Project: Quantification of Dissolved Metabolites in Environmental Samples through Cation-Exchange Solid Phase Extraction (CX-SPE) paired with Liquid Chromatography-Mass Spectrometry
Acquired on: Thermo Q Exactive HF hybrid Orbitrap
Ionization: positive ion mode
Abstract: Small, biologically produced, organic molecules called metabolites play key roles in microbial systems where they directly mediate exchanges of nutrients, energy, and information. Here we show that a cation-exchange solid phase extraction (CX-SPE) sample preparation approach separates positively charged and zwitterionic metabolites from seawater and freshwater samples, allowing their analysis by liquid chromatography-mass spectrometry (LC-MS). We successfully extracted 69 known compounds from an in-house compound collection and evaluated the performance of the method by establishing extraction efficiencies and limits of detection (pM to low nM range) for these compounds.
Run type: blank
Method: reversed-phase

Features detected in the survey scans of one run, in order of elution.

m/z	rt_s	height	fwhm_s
156.041	190	5.3e4	2
110.522	191	7.9e4	2
99.014	192	6.3e4	2
102.533	193	7.4e4	3
155.993	193	5.7e4	8
188.564	193	1.9e5	3
165.985	193	8.5e4	4
101.071	193	5.1e4	35
136.076	193	8.0e4	8
99.014	193	5.0e4	3
151.076	194	5.8e4	4
232.155	194	9.0e4	5
187.097	194	8.1e4	4
164.030	194	4.9e4	16
204.123	194	8.4e4	4
102.533	194	6.3e4	3
130.123	195	1.5e5	5
110.522	195	1.0e5	5
123.081	195	6.2e4	6
251.934	196	8.5e4	5
208.985	196	5.1e4	22
188.564	196	1.6e5	2
165.985	197	6.0e4	2
110.522	197	1.1e5	3
139.092	197	5.9e4	3
155.993	197	5.6e4	9
138.085	197	5.1e4	5
166.087	198	6.0e4	3
180.951	198	4.8e4	48
164.144	198	2.1e5	7
188.564	198	1.9e5	2
447.348	199	5.8e4	14
219.048	199	3.9e5	124
255.011	199	3.5e5	12
343.091	199	2.7e5	9
196.048	199	2.6e5	3
371.086	199	2.4e5	8
302.064	199	2.3e5	6
292.080	199	2.1e5	9
322.070	199	2.1e5	5
